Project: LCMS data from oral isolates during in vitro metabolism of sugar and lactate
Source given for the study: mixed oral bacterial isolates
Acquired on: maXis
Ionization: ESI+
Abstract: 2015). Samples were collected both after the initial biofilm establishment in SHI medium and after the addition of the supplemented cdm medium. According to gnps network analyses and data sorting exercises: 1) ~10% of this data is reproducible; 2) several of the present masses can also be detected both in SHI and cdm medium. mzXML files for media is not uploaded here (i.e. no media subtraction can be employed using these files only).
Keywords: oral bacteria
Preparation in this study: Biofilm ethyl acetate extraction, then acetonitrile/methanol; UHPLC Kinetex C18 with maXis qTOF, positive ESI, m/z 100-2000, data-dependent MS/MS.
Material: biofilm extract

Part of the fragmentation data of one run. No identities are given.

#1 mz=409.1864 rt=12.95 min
strong (>30%): 172.1201
medium (5-30%): 116.0556 173.1222 204.0927
weak (<5%): 128.1468 174.1146 184.0797 205.0958 206.0905 264.2755

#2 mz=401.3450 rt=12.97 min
strong (>30%): 401.3468
medium (5-30%): 157.1108 172.1165 184.0732 197.1407 293.1521 295.1660 378.0073 383.3409 399.2603

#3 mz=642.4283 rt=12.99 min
strong (>30%): 642.4235
medium (5-30%): 150.1254 173.0776 283.2632 578.4818 600.4894 639.5749 640.3477 640.5897 640.9164

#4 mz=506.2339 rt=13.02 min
strong (>30%): 504.4354 506.2282
medium (5-30%): 172.9907 230.0995 287.0331 370.9467 389.9740 503.3484 503.4406 504.5185

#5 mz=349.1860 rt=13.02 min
strong (>30%): 349.1833
medium (5-30%): 107.0891 123.1144 184.0726 264.2699 298.2195 330.9403 347.1397 347.2955 347.3289

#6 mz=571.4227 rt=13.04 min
strong (>30%): 240.2313 569.4515
medium (5-30%): 150.1327 156.9783 173.0776 300.2817 310.2259 313.1738 543.3293 568.5726

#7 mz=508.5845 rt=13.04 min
strong (>30%): 172.1155 508.5779
medium (5-30%): 116.0523 116.0695 174.1095 311.2994 471.1018 505.3957 506.2310 506.4697

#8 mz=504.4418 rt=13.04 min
strong (>30%): 172.1157
medium (5-30%): 116.0536 173.1185 174.1117 502.4421 504.4400
weak (<5%): 172.9895 441.1218 461.3518 463.3141

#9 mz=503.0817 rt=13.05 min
strong (>30%): 172.1163
medium (5-30%): 116.0528 173.1190 503.0764
weak (<5%): 117.0549 174.1149 439.1309

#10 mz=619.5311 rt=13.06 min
strong (>30%): 619.5250
medium (5-30%): 150.1291 269.9414 274.9363 323.2566 393.9669 413.9746 540.0041 558.0189 617.5048

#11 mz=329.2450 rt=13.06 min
strong (>30%): 286.2813 329.2419
medium (5-30%): 97.0647 116.0530 171.0415 173.1327 193.1219 224.0926 327.2344 327.3407

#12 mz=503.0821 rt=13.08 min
strong (>30%): 172.1162
medium (5-30%): 116.0530 173.1189
weak (<5%): 174.1115 439.1356

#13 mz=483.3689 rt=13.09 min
strong (>30%): 481.5521 483.3646
medium (5-30%): 135.0033 150.1283 310.3127 319.0476 319.2716 480.3518 480.4618 480.5475

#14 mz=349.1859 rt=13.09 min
strong (>30%): 349.1825
medium (5-30%): 135.0083 235.0956 264.2658 282.2822 289.2664 326.1824 343.2834 347.1660 347.2976

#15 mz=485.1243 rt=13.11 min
strong (>30%): 483.3671 485.1194
medium (5-30%): 116.0536 150.1289 172.1147 186.1323 482.5251 483.5455
weak (<5%): 128.0520 142.1556

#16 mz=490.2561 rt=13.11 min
strong (>30%): 150.1306 487.1145 488.1201 490.2522
medium (5-30%): 151.1270 172.1147 216.9234 226.9554 449.3604 488.4321

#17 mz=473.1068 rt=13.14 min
strong (>30%): 172.1144 471.1069 471.2452 473.0998
medium (5-30%): 116.0547 135.0036 173.1151 200.9493 270.9774 471.3270

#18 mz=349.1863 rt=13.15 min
strong (>30%): 349.1831
medium (5-30%): 124.9985 165.0767 177.1251 184.8895 223.8690 264.2755 347.1765
weak (<5%): 321.1409 347.2582

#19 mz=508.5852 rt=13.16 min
strong (>30%): 508.5815
medium (5-30%): 107.9744 254.2521 256.2979 269.2516 306.8907 316.0966 441.8553 506.4765 506.5702

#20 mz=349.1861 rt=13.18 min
strong (>30%): 349.1815
medium (5-30%): 234.1505
weak (<5%): 123.0769 184.0733 256.2618 264.2729 281.9077 339.1878 347.1694 347.2511

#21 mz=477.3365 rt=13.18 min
strong (>30%): 475.3177 477.3321
medium (5-30%): 144.0769 257.1100 270.9802 275.0432 422.3512 435.3204 475.1003 475.4171

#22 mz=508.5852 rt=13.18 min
strong (>30%): 508.5810
medium (5-30%): 116.0594 144.9933 240.2252 270.3142 295.2029 471.1015 505.4568 506.4685 506.5505

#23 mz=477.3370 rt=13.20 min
strong (>30%): 475.3232 477.3328
medium (5-30%): 128.1467 203.1530 228.1027 232.1724 270.9795 439.1308 475.0929 475.4036

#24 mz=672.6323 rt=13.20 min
strong (>30%): 128.1399 150.1313 466.1071 467.1109 468.1089 672.6266
medium (5-30%): 172.1167 217.1065 469.1019 470.1049

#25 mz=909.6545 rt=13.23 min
strong (>30%): 909.6533
medium (5-30%): 228.9029 322.0802 394.3136 436.2224 488.8864 615.5070 858.9206 906.6731 907.6307

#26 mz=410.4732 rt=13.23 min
strong (>30%): 410.4724
medium (5-30%): 172.1119 173.1276 185.0712 216.9235 264.2669 271.2511 301.1467 371.2577 405.8494

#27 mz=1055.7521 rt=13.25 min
strong (>30%): 393.2978 685.4367 686.4368
medium (5-30%): 394.3013 687.4338 688.4444 1055.7451
weak (<5%): 149.0254 394.0092 395.3042

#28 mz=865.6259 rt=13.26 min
strong (>30%): 393.2977 495.3001 496.3024
medium (5-30%): 394.2982 477.3357 494.5570 497.3069 865.6154
weak (<5%): 226.9498 480.3489

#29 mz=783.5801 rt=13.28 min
strong (>30%): 393.2968 413.2651
medium (5-30%): 122.0974 150.1239 184.0734 281.1730 301.1379 394.3018 395.3119 414.2705

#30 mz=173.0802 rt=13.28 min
strong (>30%): 173.0781
medium (5-30%): 135.1099 160.0981

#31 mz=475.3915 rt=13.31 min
strong (>30%): 475.3852
medium (5-30%): 310.3091 472.2484 473.1012 473.2426
weak (<5%): 116.0559 117.0563 150.1289 172.1190 311.3127

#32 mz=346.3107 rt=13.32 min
strong (>30%): 346.3094
medium (5-30%): 122.0611 184.0732 218.9150 264.2688 279.1377 305.2509 344.2092

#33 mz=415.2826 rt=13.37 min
strong (>30%): 415.2785
medium (5-30%): 162.9919 184.0734 193.1916 238.0986 349.3312 413.1910 413.2310 413.2756 413.3812

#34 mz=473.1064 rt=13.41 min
strong (>30%): 116.0522 172.1147 471.1026 473.1017
medium (5-30%): 117.0564 200.9508 210.0753 286.0342 409.9769 470.4573

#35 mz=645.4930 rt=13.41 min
strong (>30%): 645.4868
medium (5-30%): 150.1271 151.1293 196.1232 200.9547 232.1358 475.4267 630.6577 642.5410 643.4206

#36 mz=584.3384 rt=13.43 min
strong (>30%): 584.3369
medium (5-30%): 150.1258 156.1363 172.1148 282.2827 395.2166 455.1804 456.1805 538.5223 582.3986

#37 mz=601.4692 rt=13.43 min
strong (>30%): 601.4654
medium (5-30%): 150.1304 226.9540 231.1030 260.9183 270.9787 316.1287 391.1384 598.8962
weak (<5%): 583.4277

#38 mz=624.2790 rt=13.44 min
strong (>30%): 622.0303
medium (5-30%): 150.1267 173.0817 331.9499 352.9447 393.9827 415.9770 477.9873 540.0021 622.6392

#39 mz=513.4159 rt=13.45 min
strong (>30%): 513.4126
weak (<5%): 257.2729 261.1371 283.2628 495.4426 510.2990 510.3680 510.5773 511.5095 511.5616

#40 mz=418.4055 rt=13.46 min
strong (>30%): 418.4021
medium (5-30%): 111.1115 120.0860 184.0762 216.9222 226.9529 351.1898 376.3250 379.3075 416.4094

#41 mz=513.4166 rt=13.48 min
strong (>30%): 513.4115
medium (5-30%): 256.2649 283.2647 510.3174 511.3361 511.3942
weak (<5%): 257.2739 302.2128 510.5680 511.5576

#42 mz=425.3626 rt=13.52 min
strong (>30%): 425.3595
medium (5-30%): 150.1329 158.9595 172.1182 184.0680 199.1477 211.1643 242.2824 311.0469 423.3643

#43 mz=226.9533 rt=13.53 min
strong (>30%): 95.0868 114.1273 118.9720 128.1399 145.9559 158.9659 167.1546 184.2058 185.1009 211.1236

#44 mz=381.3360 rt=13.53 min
strong (>30%): 381.3365
medium (5-30%): 172.1130 226.9460 248.1366 259.1084 293.1551 366.3708 367.3570 379.1756 379.3179

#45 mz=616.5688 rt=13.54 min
strong (>30%): 616.5635
medium (5-30%): 150.1284 173.0841 199.1028 295.1860 303.1893 560.5021 613.4643 614.5187 614.5676

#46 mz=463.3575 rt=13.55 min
strong (>30%): 463.3542
medium (5-30%): 135.0048 242.2853 437.3034 461.3489
weak (<5%): 177.0962 180.1016 200.9463 242.2425 270.3107

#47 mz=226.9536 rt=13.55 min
strong (>30%): 158.9645 167.1442 170.1551 184.1679 185.1008 186.9765 196.0981 212.1371 225.1427 225.2022

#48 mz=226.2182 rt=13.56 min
strong (>30%): 226.2169
medium (5-30%): 90.9772 111.0841 114.9601 117.9539 143.9599 145.9549 158.9645 166.0704 167.1828

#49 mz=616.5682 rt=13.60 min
strong (>30%): 614.4611 616.5674
medium (5-30%): 150.1318 151.1294 160.0830 203.1868 226.9467 613.4620 613.5521 614.5168

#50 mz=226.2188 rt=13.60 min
strong (>30%): 226.2168
medium (5-30%): 96.0790 97.1039 123.1188 124.0813 158.9651 161.9644 166.1679 200.1064 209.1130

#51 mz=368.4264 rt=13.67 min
strong (>30%): 368.4244
medium (5-30%): 215.1744 233.9438 240.9263 273.0833 284.2957 325.2741 329.1621 366.3752 366.7240

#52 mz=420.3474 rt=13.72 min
strong (>30%): 149.0234 420.3444
medium (5-30%): 124.0731 127.1451 150.0266 155.0667 167.0284 239.0514 417.3111 418.3168

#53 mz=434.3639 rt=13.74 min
strong (>30%): 434.3611
medium (5-30%): 126.0890 149.0264 174.0163 212.2039 293.1378 359.3708 393.3076 419.3381 432.3590

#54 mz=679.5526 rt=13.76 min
strong (>30%): 679.5451
medium (5-30%): 184.0725 323.2545 506.9952 637.5484 677.4587 677.5292 677.6774
weak (<5%): 136.1088 371.7330

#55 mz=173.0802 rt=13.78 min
strong (>30%): 173.0789
medium (5-30%): 130.0619 134.0941 135.1054 144.0793 145.0844 146.1026 159.0910 160.0982 161.1272

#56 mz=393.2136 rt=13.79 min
strong (>30%): 393.2085
medium (5-30%): 158.9695 167.9972 173.0071 268.1070 302.9467 310.1350 391.2156 391.3208 391.3755

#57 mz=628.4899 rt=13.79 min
strong (>30%): 150.1287 173.0767 477.4048 560.4994
medium (5-30%): 151.1330 561.5074 586.5050 625.4249 626.4205 626.5407

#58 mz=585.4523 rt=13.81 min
strong (>30%): 150.1273 582.6032 583.4958
medium (5-30%): 195.1018 308.2209 326.3551 442.2995 524.2306 545.4702 582.4831

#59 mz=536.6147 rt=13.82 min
strong (>30%): 264.2690 520.5081 534.4921 536.6109
medium (5-30%): 150.1316 282.2759 492.3245 502.5008 521.5213 534.5550

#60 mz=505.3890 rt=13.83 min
strong (>30%): 465.3637 505.3868
medium (5-30%): 256.2628 462.3397 463.3509 464.3658 466.3701 467.3704 503.3823 503.4296

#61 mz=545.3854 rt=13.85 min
strong (>30%): 545.3789
medium (5-30%): 136.0043 137.1044 150.1303 173.0780 478.3444 478.9392 542.4753 542.5903 543.3635

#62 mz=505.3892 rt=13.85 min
strong (>30%): 505.3838
medium (5-30%): 256.2630 256.2973 463.3571 465.3243 465.3687 502.4398 503.3616 503.4099 503.5023

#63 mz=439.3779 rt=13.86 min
strong (>30%): 439.3734
medium (5-30%): 168.1904 171.0753 230.2475 283.1186 311.2433 331.1721 352.3541 396.4897 437.2424

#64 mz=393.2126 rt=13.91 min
strong (>30%): 393.2120
medium (5-30%): 134.0963 153.0339 216.9263 322.2562 323.2550 323.9792 360.2958 380.1566 391.3091

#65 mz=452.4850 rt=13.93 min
strong (>30%): 452.4807
medium (5-30%): 186.0798 191.0727 228.2300 229.2386 267.1109 284.3090 437.3455 450.1991 450.4914

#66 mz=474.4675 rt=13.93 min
strong (>30%): 310.3111
medium (5-30%): 135.0015 311.3134 472.3984 474.4630
weak (<5%): 116.0542 261.1468 336.9313 434.3972 472.4464

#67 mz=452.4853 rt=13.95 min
strong (>30%): 452.4802
medium (5-30%): 135.0037 142.1225 173.0700 216.9226 228.2338 256.2585 339.2065 450.3735 450.3918

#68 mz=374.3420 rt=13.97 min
strong (>30%): 374.3366
medium (5-30%): 177.1121 226.9468 290.9593 309.2033 328.2849 334.3161 356.0811 372.3204 372.3473

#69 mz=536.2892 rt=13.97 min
strong (>30%): 533.4625 534.3870 534.4970 536.2861
medium (5-30%): 150.1252 498.3794 533.3677 534.2779 534.4196 534.5612

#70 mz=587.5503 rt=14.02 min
strong (>30%): 587.5460
medium (5-30%): 150.1261 151.1283 228.1717 330.2640 403.9550 511.3795 519.3708 551.3521 585.4568

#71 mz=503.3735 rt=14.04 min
strong (>30%): 462.3370 503.3694
medium (5-30%): 204.0870 459.3549 461.3366 462.4333 463.3526 465.3835 500.5301 501.3413

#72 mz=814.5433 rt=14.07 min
strong (>30%): 150.1278 814.5319
medium (5-30%): 136.1121 151.0975 184.0751 217.1093 395.2067 811.5198 812.6099 812.6891

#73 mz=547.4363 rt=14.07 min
strong (>30%): 129.0492 150.1278 215.1739 298.3481 544.4979 544.5717 545.3676 545.4969 545.5609 547.4313

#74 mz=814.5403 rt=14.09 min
strong (>30%): 150.1268 814.5382
medium (5-30%): 184.0726 215.1458 217.0999 226.9676 810.5506 811.5643 811.6539 812.5803

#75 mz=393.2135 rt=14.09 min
strong (>30%): 393.2083
medium (5-30%): 120.9861 134.9966 169.1027 226.9423 227.1775 265.9668 303.2237 350.3434 391.1949

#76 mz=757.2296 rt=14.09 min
strong (>30%): 136.1106 150.1285 172.1165 619.5253 688.6169 755.2205 755.5762 757.2225
medium (5-30%): 620.5319 689.6209

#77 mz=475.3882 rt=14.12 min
strong (>30%): 151.1196 169.9864 172.1200 200.9491 270.9765 472.3637 473.1014 473.3412 473.3734 473.4908

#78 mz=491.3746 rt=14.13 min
strong (>30%): 491.3723
weak (<5%): 167.9910 240.0931 242.2815 260.2505 270.3147 283.3269 488.2886 488.4200 489.4254

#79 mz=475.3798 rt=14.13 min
strong (>30%): 475.3760
medium (5-30%): 135.0028 270.9771 384.1489 473.3417 473.3933
weak (<5%): 174.1112 200.9513 258.1263 473.1073

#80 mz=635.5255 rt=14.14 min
strong (>30%): 150.1278 226.9508 632.6177 633.4258 633.4722 635.5191
medium (5-30%): 151.1322 173.0759 418.2720 633.5167

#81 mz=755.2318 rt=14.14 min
strong (>30%): 150.1296 688.6166 752.5573 753.5867
medium (5-30%): 116.0533 172.1145 217.1055 619.5225 712.3895 753.5699

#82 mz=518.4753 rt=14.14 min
strong (>30%): 204.0868 226.9549 475.3826 476.3455 515.4272 516.4522
medium (5-30%): 265.9707 309.1304 498.4246 516.3719

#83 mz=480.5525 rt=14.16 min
strong (>30%): 480.5481
medium (5-30%): 116.0532 174.9341 217.0996 242.2410 310.3091 361.2225 368.2272 439.1274 477.4079

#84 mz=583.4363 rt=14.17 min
strong (>30%): 150.1279 172.1158 581.2725 583.4309
medium (5-30%): 227.1840 269.0924 275.1526 511.3724 529.3883 581.5742

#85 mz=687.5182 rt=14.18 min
strong (>30%): 150.1271 619.5222 620.5311 621.5316
medium (5-30%): 151.1294 613.9868 617.5601 684.6367 685.4377 685.5416

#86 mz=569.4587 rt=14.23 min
strong (>30%): 569.4543
medium (5-30%): 150.1268 265.9607 296.2881 362.9280 430.9102 527.4104 566.5801 567.4117 567.5954

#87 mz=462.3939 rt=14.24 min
strong (>30%): 167.9933 462.3920
medium (5-30%): 93.0850 124.0193 129.9848 168.9987 226.9565 240.2298 430.3812 459.4361

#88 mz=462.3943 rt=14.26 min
strong (>30%): 462.3908
medium (5-30%): 135.0007 158.9655 167.9922 240.2355 421.3459
weak (<5%): 168.9967 210.0033 241.2363 387.3574

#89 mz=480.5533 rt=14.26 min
strong (>30%): 480.5465
medium (5-30%): 262.2767 311.3488 365.8894 434.3164 435.3622 437.3868 439.1288 458.0830 478.4439

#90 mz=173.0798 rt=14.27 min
strong (>30%): 173.0780
medium (5-30%): 135.1054
weak (<5%): 158.9796 159.0825

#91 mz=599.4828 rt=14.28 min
strong (>30%): 150.1282 597.4611 599.4819
medium (5-30%): 132.9879 172.1156 232.1389 323.3026 391.1858 557.3683 596.6097

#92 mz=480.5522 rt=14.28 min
strong (>30%): 480.5459
medium (5-30%): 116.0552 158.9746 161.1121 199.1421 214.2118 217.1068 478.4043 478.4472 478.5235

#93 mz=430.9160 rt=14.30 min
strong (>30%): 226.9518
medium (5-30%): 158.9629 167.9979 227.9609 228.9527 298.0240 371.3573 385.2726 388.3138 429.3817

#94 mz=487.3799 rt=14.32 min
strong (>30%): 487.3741
medium (5-30%): 167.9955 216.9248 226.9537 352.9055 445.3459 447.3527 484.3837 484.4869 485.3795

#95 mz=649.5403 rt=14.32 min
strong (>30%): 150.1284 649.5390
medium (5-30%): 151.1338 264.2681 632.6270 646.4216 646.6146 647.4602 647.5167 647.5859

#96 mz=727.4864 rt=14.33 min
strong (>30%): 150.1273
medium (5-30%): 111.1178 200.9521 226.9544 300.0098 589.5502 685.4480 724.6707 725.5225 727.4814

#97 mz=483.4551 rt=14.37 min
strong (>30%): 199.1793 217.1916 445.3441 480.5476 481.4627 481.5517 483.4612
medium (5-30%): 116.0553 218.2005 465.4561

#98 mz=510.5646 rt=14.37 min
strong (>30%): 508.5800 510.5590
medium (5-30%): 228.2470 249.1692 268.2589 309.9880 469.3417 471.3632 507.4425 508.4767

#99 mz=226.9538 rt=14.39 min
strong (>30%): 97.1021 109.1103 128.1467 152.1097 158.9692 211.1239 223.9646 225.1098 225.1400 225.2054

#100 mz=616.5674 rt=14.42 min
strong (>30%): 150.1277 265.1432 515.3698 613.4691 616.5627
medium (5-30%): 417.3026 459.3752 471.3722 571.4310 573.4534

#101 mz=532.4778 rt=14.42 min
strong (>30%): 262.1806 530.4694 532.4755
medium (5-30%): 135.0051 172.1103 226.9495 284.2933 465.3889 491.4149 529.4479

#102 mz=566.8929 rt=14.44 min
strong (>30%): 158.9631 226.9539 430.9137 525.4087 564.3122 564.5368 565.3198
medium (5-30%): 294.9408 431.9171 564.4126

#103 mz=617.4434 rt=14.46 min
strong (>30%): 150.1282 615.4769 617.4406
medium (5-30%): 137.1185 151.1311 193.1110 203.1416 614.4621 615.3884 615.5543

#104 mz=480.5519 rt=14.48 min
strong (>30%): 480.5497
medium (5-30%): 158.9660 247.2422 411.8653 437.0706 437.3599 477.4208 477.4871 478.4022 478.4334

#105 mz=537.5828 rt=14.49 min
strong (>30%): 284.2956 537.5785
medium (5-30%): 145.0940 172.1143 211.1499 354.3731 534.4741 534.5039 535.3755 535.4262

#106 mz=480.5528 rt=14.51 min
strong (>30%): 480.5497
medium (5-30%): 150.1304 159.9697 216.9239 242.2932 254.2777 256.3065 313.3324 440.1255 478.3965

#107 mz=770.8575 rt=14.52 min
strong (>30%): 150.1274 226.9513 498.9039
medium (5-30%): 136.1125 167.9797 186.0253 217.1139 766.5664 768.5549 770.8494
